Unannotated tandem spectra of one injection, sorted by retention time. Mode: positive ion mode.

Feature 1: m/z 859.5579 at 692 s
226.948:100 265.960:39 294.933:41 378.911:28 388.223:29 430.934:35 441.293:51 519.346:29 540.757:30 719.841:36 736.470:32 793.569:28 855.600:28 856.174:30

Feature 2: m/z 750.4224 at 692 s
693.349:4 709.381:100 710.384:46 711.381:45 712.385:17

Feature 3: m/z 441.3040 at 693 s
113.134:7 158.964:8 215.251:7 217.109:7 226.951:11 242.287:8 261.096:8 315.152:7 326.359:7 373.039:7 399.251:8 438.235:13 438.501:100 439.507:56

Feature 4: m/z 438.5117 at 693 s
90.977:82 214.256:62 231.087:82 242.287:100 270.320:77 271.142:66 277.096:65 295.146:78 301.181:72 304.982:77 323.259:68 419.372:65 432.316:58 436.215:65

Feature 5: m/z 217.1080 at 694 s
195.042:5 215.075:5 217.104:100

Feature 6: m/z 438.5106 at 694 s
62.092:77 114.127:71 155.060:75 176.189:100 185.882:80 186.208:79 209.049:73 232.981:84 301.004:86 302.169:88 377.047:84 390.876:79 419.231:79 432.854:89

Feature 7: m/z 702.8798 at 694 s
158.963:43 226.951:100 289.093:20 294.935:13 311.196:12 345.159:58 347.171:12 362.922:26 401.222:28 404.136:15 430.914:59 495.838:11 498.900:14 699.372:13

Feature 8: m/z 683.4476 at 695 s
214.792:44 226.947:100 265.955:38 320.135:42 345.012:45 362.926:57 388.860:41 420.353:46 430.916:38 613.345:54 616.491:41 618.752:46 681.412:59 681.525:44

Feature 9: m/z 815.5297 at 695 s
158.960:29 198.956:23 226.950:59 270.981:22 295.203:23 362.951:24 371.161:31 439.158:24 535.259:36 585.450:32 604.722:29 663.460:22 813.654:100 813.928:23

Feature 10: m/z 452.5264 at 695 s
112.114:56 122.097:66 127.145:53 138.977:95 226.253:100 228.269:63 241.271:60 242.280:60 254.288:56 319.228:58 382.403:62 404.189:59 437.487:70 450.492:64

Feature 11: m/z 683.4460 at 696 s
147.117:37 171.067:35 197.978:36 243.944:34 271.014:33 347.108:34 401.111:42 503.295:33 597.327:38 613.346:100 663.441:34 680.534:47 681.411:47 681.487:43

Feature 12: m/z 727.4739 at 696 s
106.061:42 158.970:42 226.954:68 252.871:54 312.969:55 320.963:44 417.275:47 464.970:44 517.349:41 685.431:100 686.443:57 724.619:52 725.366:51 725.822:46

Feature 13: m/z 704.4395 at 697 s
147.117:12 158.964:30 226.952:44 265.965:11 289.099:16 345.161:26 362.929:29 379.150:12 401.227:27 430.915:88 498.901:9 566.886:21 702.397:9 704.430:100

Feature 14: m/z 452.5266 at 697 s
175.014:7 184.886:10 228.271:7 230.254:8 258.279:7 273.890:8 324.371:7 372.868:7 380.314:8 385.248:8 414.277:8 438.498:10 450.199:14 452.522:100

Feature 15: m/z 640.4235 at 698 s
108.081:28 251.179:21 256.235:21 283.257:20 284.283:20 301.178:21 304.980:22 313.136:36 369.096:20 569.313:33 570.357:20 570.894:24 637.084:26 640.416:100

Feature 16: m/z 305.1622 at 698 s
108.071:30 108.855:30 129.959:28 235.956:30 236.984:32 240.262:30 259.074:28 260.264:41 265.151:29 288.208:30 291.335:28 293.241:37 303.108:100 303.168:51

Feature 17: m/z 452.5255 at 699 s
123.120:69 142.070:49 186.113:74 214.244:66 226.253:65 242.279:51 256.301:56 333.357:53 357.189:53 366.403:60 393.212:100 413.255:51 450.189:52 450.429:52

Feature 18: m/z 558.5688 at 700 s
158.958:70 177.109:71 216.920:100 293.297:77 295.192:58 355.924:58 420.935:55 422.879:55 433.192:97 488.247:55 507.498:58 515.331:64 519.372:62 556.387:70

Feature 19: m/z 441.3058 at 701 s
129.986:12 156.078:8 278.100:7 286.319:7 291.100:7 337.142:8 339.159:8 371.166:7 376.212:7 403.273:7 438.239:32 438.501:100 439.232:20 439.504:55

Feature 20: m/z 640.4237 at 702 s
108.080:100 129.986:35 158.964:37 231.035:38 283.268:63 401.942:44 466.283:40 469.215:34 502.316:38 553.828:40 569.296:52 570.319:34 571.318:41 592.306:34

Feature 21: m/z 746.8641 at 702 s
693.348:5 709.380:100 710.383:29 711.378:13

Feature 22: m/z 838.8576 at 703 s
158.973:23 226.967:100 265.983:31 294.959:55 362.954:36 430.946:48 498.936:19 566.930:31 634.923:32 702.916:95 703.917:32 770.897:35 770.904:26 836.778:15

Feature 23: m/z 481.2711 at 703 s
153.108:52 166.100:49 177.126:69 191.989:49 209.063:73 228.251:50 256.289:86 284.314:51 349.208:49 399.349:50 413.274:50 441.329:100 442.332:53 446.341:68

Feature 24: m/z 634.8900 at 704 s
158.977:36 226.968:95 294.968:12 303.285:17 333.976:10 362.952:100 401.968:16 430.947:81 431.960:15 432.955:10 498.940:23 553.343:12 566.928:11 569.351:9

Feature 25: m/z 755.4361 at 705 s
695.401:7 696.407:4 709.431:4 710.438:38 711.436:100 712.438:64 713.439:18

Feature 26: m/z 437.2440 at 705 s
163.012:59 196.996:57 202.971:54 226.956:56 300.874:54 302.173:83 320.862:67 371.158:59 374.995:54 427.880:53 434.294:100 434.754:59 435.284:66 435.721:62

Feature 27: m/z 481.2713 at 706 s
188.104:28 205.081:23 243.938:29 254.279:51 276.957:26 283.119:23 309.174:24 311.359:24 397.143:24 411.231:28 441.293:100 478.494:36 479.211:23 479.311:28

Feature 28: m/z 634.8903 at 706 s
135.084:8 158.962:34 226.951:100 271.080:12 291.244:8 295.974:12 320.858:10 362.928:97 363.939:8 430.913:11 431.915:15 495.995:9 566.862:8 569.312:20

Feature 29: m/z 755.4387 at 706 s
695.348:6 696.352:3 709.381:4 710.386:39 711.382:100 712.384:71 713.386:19 714.394:4

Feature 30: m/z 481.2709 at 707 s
122.097:19 205.079:20 371.154:19 389.230:19 411.241:23 438.462:41 441.298:100 442.298:36 464.520:21 478.323:43 478.492:46 479.253:36 479.294:28 479.507:25

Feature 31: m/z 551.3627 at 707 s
171.056:8 188.098:8 228.231:7 265.958:6 377.261:6 481.259:11 482.271:11 508.542:87 509.548:27 534.564:6 548.575:9 549.331:8 549.518:6 551.355:100

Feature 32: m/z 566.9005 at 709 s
158.964:41 226.950:100 265.960:13 284.293:12 294.938:14 362.925:73 362.977:14 363.928:15 430.912:81 522.560:14 530.525:22 564.625:15 565.332:18 565.369:21

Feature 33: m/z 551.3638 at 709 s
120.993:10 145.956:8 186.092:8 282.278:10 298.984:9 439.902:8 481.258:23 508.544:95 509.551:23 510.553:13 534.566:15 549.277:9 549.332:9 551.356:100

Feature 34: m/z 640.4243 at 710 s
108.079:61 122.096:100 158.964:62 293.135:54 301.173:87 326.704:56 337.146:56 337.845:62 437.155:68 469.918:55 523.929:56 569.312:69 575.513:60 636.759:84

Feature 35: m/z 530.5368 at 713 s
158.964:20 188.030:23 226.950:100 303.146:21 328.058:19 362.926:33 363.161:30 363.927:21 395.142:20 421.722:21 488.480:30 498.315:20 507.272:21 528.546:62

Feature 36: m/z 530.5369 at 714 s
117.071:7 133.088:7 158.961:12 226.949:100 255.059:8 283.164:7 367.130:7 396.911:7 430.920:21 451.442:8 463.262:8 527.293:17 527.427:7 528.549:25

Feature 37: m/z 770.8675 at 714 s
108.080:15 158.964:22 197.974:10 226.951:100 362.926:9 430.909:15 498.901:53 499.932:10 500.905:11 566.887:22 567.896:9 634.872:14 701.376:9 768.765:10

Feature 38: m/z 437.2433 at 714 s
132.847:78 171.067:90 235.906:72 252.878:76 302.185:74 320.858:78 371.152:60 372.388:62 397.204:100 401.248:69 434.280:95 435.117:66 435.223:76

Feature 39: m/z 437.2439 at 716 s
158.968:76 165.009:68 168.138:87 200.201:74 215.212:66 252.875:79 269.985:68 292.334:87 300.972:66 390.253:76 391.217:69 425.743:98 434.278:100 435.292:69

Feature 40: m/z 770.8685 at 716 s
108.096:8 158.964:11 226.950:100 227.954:11 362.919:24 430.911:27 432.948:8 498.900:18 566.884:21 634.875:21 702.856:20 704.864:8 742.092:8 767.828:8

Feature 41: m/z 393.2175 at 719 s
90.996:28 160.107:40 166.117:29 223.175:32 226.999:100 258.020:32 312.223:28 327.296:35 329.319:32 349.129:31 390.266:26 391.227:29 391.282:21 391.348:45

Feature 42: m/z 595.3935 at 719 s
117.903:40 158.997:57 226.999:100 252.929:70 296.000:42 311.987:37 362.998:77 459.049:43 481.463:47 493.650:38 525.399:80 553.563:88 555.561:51 593.594:45

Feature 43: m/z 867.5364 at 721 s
226.996:57 245.036:11 362.714:13 363.000:25 431.007:25 519.067:10 524.946:10 533.360:24 567.004:31 583.380:13 592.383:58 593.393:100 594.393:42 865.798:11

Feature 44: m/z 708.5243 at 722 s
362.926:7 439.202:28 440.210:11 495.262:100 495.558:9 496.264:29 551.326:53 552.330:15 553.334:8 607.392:21 608.389:14 663.453:68 664.452:27 665.462:15

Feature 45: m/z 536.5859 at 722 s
158.961:41 226.947:27 265.960:100 284.292:36 317.080:17 341.373:19 451.155:24 492.556:27 494.538:18 495.554:24 507.307:18 534.560:67 534.599:23 534.892:18

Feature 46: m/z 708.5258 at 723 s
226.949:5 383.138:6 439.202:24 440.207:9 495.267:100 496.271:22 497.267:6 551.330:41 552.330:20 607.389:13 608.390:14 663.455:57 664.461:32 665.459:8

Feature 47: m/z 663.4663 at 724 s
158.962:33 362.927:35 383.140:29 384.141:26 430.925:16 439.203:46 440.196:14 495.266:81 496.271:35 497.279:14 551.329:38 607.392:23 608.400:17 663.457:100

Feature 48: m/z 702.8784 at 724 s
226.950:49 362.926:17 377.304:15 430.916:100 431.918:16 439.202:16 495.266:32 498.902:14 551.324:37 566.886:36 607.394:11 663.450:28 699.374:13 699.618:13

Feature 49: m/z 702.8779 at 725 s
159.002:21 227.007:99 228.009:12 295.015:32 363.016:33 402.032:15 431.020:58 439.308:27 495.388:100 499.029:14 551.463:27 567.033:16 607.537:34 663.616:76

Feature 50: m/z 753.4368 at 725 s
94.088:12 227.007:9 419.361:8 542.135:5 552.483:5 683.613:7 685.607:100 686.608:33 687.613:20 709.551:12 710.561:19 711.558:12 712.565:5 713.561:4

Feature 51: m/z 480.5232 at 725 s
123.106:47 200.250:56 208.880:60 212.187:51 218.082:44 224.159:45 228.289:75 397.304:43 441.399:100 442.416:47 446.398:45 477.412:92 477.897:57 478.911:68

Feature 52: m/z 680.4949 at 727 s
383.236:5 439.312:37 440.323:12 495.388:70 496.393:41 497.395:8 551.466:25 552.469:15 553.471:6 607.544:22 608.539:6 663.618:100 664.623:36 665.626:15

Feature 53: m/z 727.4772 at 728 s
685.605:100 686.608:37 687.611:11

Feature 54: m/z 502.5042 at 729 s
159.042:30 227.067:100 228.070:47 321.023:49 337.310:30 353.402:52 363.109:41 364.112:30 389.033:30 411.467:45 437.449:93 459.439:52 466.520:32 500.767:74

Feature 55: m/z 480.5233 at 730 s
135.062:41 265.029:42 297.697:40 347.145:41 410.504:46 416.463:42 441.504:100 442.520:44 443.453:40 448.493:49 477.465:55 477.512:40 477.560:47 478.985:41

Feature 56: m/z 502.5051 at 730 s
139.139:33 159.041:37 184.981:53 227.062:100 229.068:32 268.815:34 275.260:44 301.334:38 321.020:48 364.098:38 437.444:55 457.508:59 459.442:41 500.763:82

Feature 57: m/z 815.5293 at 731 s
149.155:40 159.124:37 227.063:100 271.110:61 291.298:37 291.331:68 327.113:37 363.097:73 393.019:37 432.125:54 494.253:40 494.807:37 585.741:42 802.415:40

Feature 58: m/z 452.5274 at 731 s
116.020:65 200.954:76 207.242:76 225.287:100 257.234:76 274.198:85 305.302:98 385.338:83 409.662:72 413.470:100 419.450:89 438.674:69 449.426:48

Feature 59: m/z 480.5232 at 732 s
116.131:15 228.282:28 229.288:10 252.192:10 256.324:100 257.325:14 354.901:10 411.322:11 441.394:20 442.413:10 451.324:10 477.421:10 478.359:12 478.443:16

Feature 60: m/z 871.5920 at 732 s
227.005:11 363.016:4 432.470:4 500.014:4 505.346:5 533.380:25 534.389:16 560.384:4 567.019:5 592.413:42 593.417:100 594.423:28 595.420:14 596.413:5

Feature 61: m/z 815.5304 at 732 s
141.159:29 150.162:100 151.163:35 158.997:48 227.005:88 282.039:38 363.016:27 448.020:29 454.943:29 505.043:26 505.459:28 585.611:27 730.644:32 813.854:95

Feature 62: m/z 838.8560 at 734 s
226.950:100 227.956:12 294.935:27 362.927:49 430.908:53 498.903:14 566.889:24 583.432:26 585.449:14 702.866:46 770.848:30 771.480:17 772.491:15 836.593:13

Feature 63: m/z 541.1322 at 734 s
158.961:22 226.952:24 283.043:25 417.758:20 448.226:19 493.555:18 502.494:100 503.496:50 506.110:20 537.580:17 538.588:39 539.249:33 539.309:17 539.596:23

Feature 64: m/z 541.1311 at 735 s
158.961:23 197.971:19 254.286:20 265.956:17 458.938:30 492.547:38 502.490:100 503.497:17 504.502:18 538.540:18 538.593:19 539.276:25 539.329:20 539.559:25

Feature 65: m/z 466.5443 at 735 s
128.957:21 149.022:19 189.012:20 216.911:18 226.945:23 242.245:22 265.963:39 296.321:21 354.839:20 463.269:35 463.436:21 463.778:100 464.277:33 464.297:26

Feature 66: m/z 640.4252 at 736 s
165.014:54 200.088:53 226.949:97 261.130:51 265.953:83 302.179:63 333.943:86 375.192:68 520.572:67 569.320:100 570.483:52 605.356:64 636.698:74 638.681:74

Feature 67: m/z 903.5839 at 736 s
226.949:100 294.940:16 362.927:52 430.913:18 498.893:11 520.243:15 606.280:29 634.875:13 702.872:22 770.857:13 838.832:12 839.708:12 901.601:12 901.726:14

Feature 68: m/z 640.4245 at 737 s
132.987:54 199.098:48 226.948:85 232.091:52 265.963:86 304.968:68 431.901:59 503.502:48 510.552:48 569.314:100 570.309:73 637.359:57 638.496:53 638.659:49

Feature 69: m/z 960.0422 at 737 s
129.988:7 158.961:7 226.949:31 265.960:9 277.035:8 280.998:6 346.910:8 350.937:6 362.921:7 391.241:6 480.510:100 481.517:28 494.568:7 566.900:11

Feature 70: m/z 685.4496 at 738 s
138.110:6 158.981:8 226.976:11 228.986:7 265.990:6 451.924:6 469.974:6 498.941:5 548.357:5 587.624:5 591.451:5 619.622:6 626.449:5 683.509:100

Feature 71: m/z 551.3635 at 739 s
128.965:20 226.975:25 256.292:22 346.916:20 417.913:25 458.395:23 469.102:24 481.310:100 482.312:22 506.565:21 508.599:86 509.599:46 549.414:33 549.642:31

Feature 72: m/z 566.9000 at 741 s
90.980:10 158.976:37 226.968:94 294.962:53 296.969:10 362.950:99 385.470:10 430.945:100 431.939:21 510.605:10 520.628:11 522.599:26 523.614:15 564.652:15

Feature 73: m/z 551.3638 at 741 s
122.994:17 226.270:17 254.158:17 261.148:17 287.163:19 337.146:20 441.326:24 455.222:18 481.295:64 482.300:28 508.589:100 509.582:37 548.552:23 549.619:24

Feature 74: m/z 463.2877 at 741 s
149.037:34 158.977:100 226.970:49 228.244:33 231.095:28 242.260:30 242.299:77 256.014:27 347.193:29 377.218:32 393.240:78 416.229:30 430.934:30 460.851:28

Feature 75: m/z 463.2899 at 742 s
158.973:62 159.978:42 195.191:28 219.115:31 226.968:100 270.301:30 373.248:29 377.370:36 393.168:30 393.245:49 411.250:28 460.350:44 460.841:28 461.185:47

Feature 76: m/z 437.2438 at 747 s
184.891:68 236.908:62 251.750:55 300.978:63 301.176:63 304.975:68 312.329:55 320.866:61 369.236:75 371.162:56 399.240:61 402.204:58 434.283:100 435.216:59

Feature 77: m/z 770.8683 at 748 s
158.965:35 226.950:100 227.954:14 228.951:14 362.927:53 430.914:68 498.899:53 499.894:18 566.883:26 569.413:17 634.878:16 702.856:23 767.655:11 768.779:13

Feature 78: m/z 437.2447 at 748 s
173.080:100 226.948:77 257.136:65 260.897:60 286.747:75 292.866:57 301.171:65 317.197:68 321.854:66 338.108:95 398.833:63 421.832:74 434.292:54 435.156:69

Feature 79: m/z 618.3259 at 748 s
315.056:100 316.059:26 317.055:43 333.066:35 335.066:25 521.224:62 522.227:22 523.221:18 524.223:9 562.247:10 577.285:58 578.287:37 579.285:30 580.291:9

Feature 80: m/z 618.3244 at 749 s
299.047:9 315.077:100 316.083:18 317.078:49 333.090:57 335.089:14 521.261:75 522.265:24 523.260:45 524.257:10 577.327:83 578.330:35 579.326:57 580.331:18

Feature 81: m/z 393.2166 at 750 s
82.918:52 129.993:47 163.010:49 226.961:80 257.094:49 258.993:52 318.121:50 326.925:50 353.092:50 359.124:49 362.213:100 362.712:66 391.152:50 391.220:86

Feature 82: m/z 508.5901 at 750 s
158.974:66 226.966:78 257.299:47 265.984:49 272.829:46 419.266:47 439.178:45 441.332:53 464.561:57 466.534:100 475.335:45 505.550:65 506.295:61 506.572:76

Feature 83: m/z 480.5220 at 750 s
226.963:59 243.138:56 256.287:100 270.306:60 274.904:50 282.339:71 342.274:53 342.996:58 424.372:67 433.370:50 441.326:86 475.843:58 477.820:60 478.325:76

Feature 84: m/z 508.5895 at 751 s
171.003:7 226.953:12 257.308:8 373.227:8 436.267:9 437.248:8 465.512:8 466.507:8 471.811:7 492.504:8 494.241:8 505.535:11 506.571:12 508.589:100

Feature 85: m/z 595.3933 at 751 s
226.954:44 271.150:9 282.325:10 336.949:9 430.952:10 456.871:11 462.905:10 525.293:21 526.302:13 553.424:9 556.161:9 574.651:9 593.877:10 595.395:100

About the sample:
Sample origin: Cyanobacteria
Mass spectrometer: maXis
Preparation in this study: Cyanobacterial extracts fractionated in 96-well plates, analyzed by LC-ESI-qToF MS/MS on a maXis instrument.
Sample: method: LC-ESI-qToF MS/MS, maXis
Title: Cyanobacteria
